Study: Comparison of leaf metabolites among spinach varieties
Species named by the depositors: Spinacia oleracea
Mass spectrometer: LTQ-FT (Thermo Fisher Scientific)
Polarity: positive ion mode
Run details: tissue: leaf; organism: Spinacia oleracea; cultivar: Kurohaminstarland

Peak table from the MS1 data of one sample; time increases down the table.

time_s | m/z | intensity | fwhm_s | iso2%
531 | 609.298 | 4.4e3 | 20 | -
536 | 812.416 | 6.2e3 | 28 | -
538 | 294.264 | 1.3e4 | 12 | -
538 | 541.280 | 7.7e3 | 24 | -
539 | 381.035 | 8.4e3 | 58 | -
539 | 287.161 | 4.8e3 | 32 | -
541 | 524.197 | 2.9e4 | 64 | -
541 | 394.338 | 8.5e3 | 27 | -
541 | 223.450 | 6.4e3 | 24 | -
543 | 218.065 | 5.5e3 | 12 | -
545 | 377.041 | 2.9e4 | 27 | -
545 | 223.107 | 1.6e4 | 19 | -
545 | 210.061 | 9.9e3 | 15 | -
545 | 204.086 | 9.6e3 | 10 | -
545 | 198.185 | 8.4e3 | 10 | -
545 | 177.039 | 5.6e3 | 22 | -
547 | 266.232 | 3.9e4 | 29 | -
547 | 609.265 | 1.1e4 | 80 | -
547 | 207.159 | 8.1e3 | 56 | -
547 | 525.200 | 7.4e3 | 29 | -
549 | 405.208 | 5.0e3 | 48 | -
553 | 540.611 | 2.2e4 | 53 | -
553 | 182.081 | 2.1e4 | 29 | -
553 | 171.076 | 8.7e3 | 15 | -
553 | 269.813 | 8.4e3 | 15 | -
553 | 785.311 | 7.0e3 | 24 | -
553 | 143.118 | 6.2e3 | 25 | -
556 | 294.264 | 1.2e4 | 17 | -
556 | 188.019 | 7.2e3 | 21 | -
558 | 360.149 | 4.3e4 | 16 | -
558 | 218.066 | 1.3e4 | 23 | -
560 | 182.081 | 1.5e4 | 12 | -
560 | 810.898 | 9.6e3 | 15 | -
560 | 168.065 | 6.1e3 | 27 | -
565 | 360.150 | 4.4e4 | 19 | -
565 | 224.185 | 1.2e4 | 30 | -
566 | 812.419 | 8.8e3 | 24 | -
566 | 177.039 | 7.6e3 | 23 | -
566 | 195.087 | 7.4e3 | 32 | -
566 | 218.066 | 7.1e3 | 10 | -
568 | 249.206 | 1.6e4 | 23 | -
568 | 810.933 | 6.6e3 | 25 | -
570 | 224.185 | 1.1e4 | 23 | -
570 | 394.331 | 7.6e3 | 27 | -
570 | 304.640 | 6.7e3 | 37 | -
572 | 266.232 | 3.4e4 | 27 | -
572 | 391.284 | 1.4e4 | 109 | -
572 | 198.185 | 1.3e4 | 29 | -
574 | 294.264 | 1.5e4 | 40 | -
574 | 204.086 | 1.2e4 | 22 | -
576 | 377.041 | 2.8e4 | 24 | -
578 | 493.116 | 2.5e4 | 34 | -
578 | 182.081 | 1.9e4 | 35 | -
578 | 394.327 | 8.5e3 | 27 | -
580 | 235.165 | 5.2e3 | 11 | -
582 | 1139.648 | 9.3e3 | 22 | -
582 | 188.019 | 5.6e3 | 25 | -
582 | 168.065 | 5.5e3 | 7 | -
583 | 540.611 | 2.0e4 | 65 | -
585 | 266.232 | 3.5e4 | 33 | -
585 | 379.038 | 1.9e4 | 18 | -
585 | 1119.722 | 1.2e4 | 87 | -
585 | 324.207 | 8.2e3 | 27 | -
585 | 551.350 | 7.2e3 | 19 | -
585 | 607.265 | 5.5e3 | 30 | -
585 | 143.118 | 4.5e3 | 13 | -
587 | 360.150 | 3.0e4 | 22 | -
587 | 495.113 | 2.7e4 | 32 | -
587 | 204.086 | 1.3e4 | 13 | -
590 | 1103.701 | 7.4e3 | 8 | -
590 | 378.043 | 4.2e3 | 10 | -
592 | 726.357 | 7.1e3 | 26 | -
593 | 379.038 | 1.5e4 | 7 | -
597 | 224.185 | 1.1e4 | 16 | -
598 | 1495.695 | 2.3e4 | 12 | -
598 | 198.185 | 1.2e4 | 30 | -
600 | 380.032 | 4.4e4 | 80 | -
600 | 377.041 | 2.7e4 | 9 | -
601 | 234.060 | 5.7e4 | 6 | -
604 | 599.057 | 3.2e4 | 9 | -
604 | 1101.693 | 1.9e4 | 166 | -
604 | 249.206 | 1.7e4 | 31 | -
604 | 230.987 | 6.1e3 | 9 | -
606 | 615.034 | 3.3e4 | 14 | -
606 | 308.021 | 2.8e4 | 11 | -
606 | 807.061 | 2.6e4 | 9 | -
606 | 223.107 | 1.8e4 | 12 | -
607 | 182.081 | 2.6e4 | 17 | -
607 | 324.207 | 9.6e3 | 21 | -
609 | 390.103 | 2.8e4 | 7 | -
609 | 377.041 | 2.4e4 | 10 | -
609 | 198.076 | 2.2e4 | 7 | -
609 | 906.427 | 1.2e4 | 14 | -
609 | 204.086 | 9.1e3 | 8 | -
612 | 236.184 | 1.9e4 | 9 | -
612 | 294.263 | 1.0e4 | 16 | -
612 | 188.019 | 8.5e3 | 35 | -
612 | 304.640 | 6.1e3 | 19 | -
614 | 266.232 | 3.1e4 | 16 | -
614 | 168.065 | 7.4e3 | 14 | -
617 | 223.107 | 2.2e4 | 13 | -
617 | 551.349 | 6.6e3 | 9 | -
619 | 377.041 | 2.5e4 | 12 | -
619 | 495.113 | 2.0e4 | 11 | -
619 | 204.086 | 9.2e3 | 19 | -
619 | 359.747 | 8.6e3 | 24 | -
620 | 380.032 | 3.6e4 | 37 | -
620 | 164.074 | 2.2e4 | 10 | -
620 | 540.946 | 2.0e4 | 30 | -
620 | 249.206 | 1.7e4 | 14 | -
620 | 524.197 | 1.4e4 | 32 | -
622 | 182.081 | 2.9e4 | 12 | -
622 | 224.185 | 1.2e4 | 11 | -
622 | 539.622 | 9.0e3 | 22 | -
622 | 215.849 | 7.3e3 | 12 | -
623 | 332.134 | 2.9e4 | 11 | -
623 | 394.331 | 7.6e3 | 13 | -
625 | 493.116 | 1.7e4 | 30 | -
625 | 223.108 | 1.7e4 | 24 | -
625 | 269.814 | 7.6e3 | 13 | -
625 | 381.079 | 5.1e3 | 22 | -
625 | 610.268 | 4.9e3 | 6 | -
627 | 495.113 | 1.7e4 | 71 | -
627 | 391.284 | 1.3e4 | 36 | -
631 | 266.232 | 3.1e4 | 36 | -
631 | 377.041 | 2.9e4 | 12 | -
631 | 249.206 | 1.6e4 | 19 | -
631 | 381.035 | 1.0e4 | 37 | -
633 | 469.353 | 1.3e4 | 16 | -
633 | 391.284 | 1.1e4 | 20 | -
633 | 188.019 | 7.9e3 | 43 | -
635 | 607.265 | 5.0e3 | 20 | -
641 | 173.128 | 3.7e4 | 13 | -
641 | 377.041 | 2.7e4 | 21 | -
641 | 1139.648 | 8.5e3 | 79 | -
643 | 474.218 | 1.0e4 | 12 | -
643 | 171.076 | 7.9e3 | 23 | -
644 | 173.129 | 4.9e4 | 12 | -
644 | 143.118 | 7.5e3 | 70 | -
646 | 236.184 | 1.8e4 | 39 | -
646 | 307.584 | 1.7e4 | 7 | -
646 | 249.206 | 1.5e4 | 18 | -
648 | 173.128 | 3.7e4 | 11 | -
650 | 307.086 | 1.5e4 | 15 | -
651 | 173.128 | 4.8e4 | 33 | -
651 | 307.081 | 2.8e4 | 13 | -
654 | 308.081 | 1.3e4 | 13 | -
656 | 307.585 | 3.8e4 | 11 | -
656 | 195.087 | 6.8e3 | 39 | -
658 | 132.101 | 9.0e3 | 20 | -
659 | 173.129 | 3.8e4 | 13 | -
659 | 493.116 | 1.5e4 | 56 | -
659 | 294.264 | 9.9e3 | 40 | -
661 | 610.262 | 5.7e3 | 18 | -
665 | 1495.675 | 8.3e3 | 15 | -
668 | 391.284 | 1.3e4 | 30 | -
668 | 204.086 | 8.0e3 | 21 | -
668 | 811.381 | 7.0e3 | 35 | -
669 | 198.185 | 1.2e4 | 23 | -
669 | 382.028 | 7.5e3 | 25 | -
671 | 173.128 | 5.1e4 | 26 | -
671 | 266.232 | 3.3e4 | 12 | -
671 | 249.206 | 1.4e4 | 14 | -
671 | 376.042 | 1.1e4 | 44 | -
671 | 308.091 | 1.0e4 | 33 | -
673 | 377.041 | 2.9e4 | 19 | -
675 | 224.185 | 1.1e4 | 17 | -
675 | 541.281 | 1.0e4 | 23 | -
677 | 810.398 | 1.3e4 | 26 | -
681 | 266.232 | 3.0e4 | 14 | -
681 | 540.611 | 2.9e4 | 55 | -
681 | 394.315 | 9.8e3 | 23 | -
681 | 188.019 | 7.3e3 | 31 | -
681 | 235.182 | 6.1e3 | 21 | -
683 | 249.206 | 1.2e4 | 12 | -
683 | 204.086 | 1.1e4 | 21 | -
683 | 304.640 | 7.7e3 | 71 | -
683 | 377.032 | 5.4e3 | 12 | -
687 | 377.041 | 2.9e4 | 69 | -
687 | 379.038 | 2.3e4 | 116 | -
687 | 294.263 | 9.3e3 | 40 | -
689 | 307.083 | 2.7e4 | 9 | -
689 | 1118.719 | 1.9e4 | 110 | -
689 | 469.353 | 1.4e4 | 43 | -
691 | 266.232 | 2.9e4 | 24 | -
691 | 249.206 | 1.5e4 | 17 | -
691 | 810.377 | 1.3e4 | 100 | -
691 | 224.185 | 1.1e4 | 23 | -
693 | 380.032 | 4.0e4 | 77 | -
693 | 612.207 | 2.6e4 | 26 | -
693 | 540.946 | 1.8e4 | 28 | -
693 | 610.210 | 1.4e4 | 35 | -
693 | 391.284 | 1.3e4 | 28 | -
693 | 376.042 | 9.7e3 | 19 | -
693 | 470.356 | 8.8e3 | 22 | -
693 | 195.087 | 7.8e3 | 41 | -
693 | 551.351 | 7.2e3 | 10 | -
696 | 609.265 | 1.0e4 | 56 | -
697 | 249.206 | 1.2e4 | 20 | -
697 | 812.418 | 8.2e3 | 16 | -
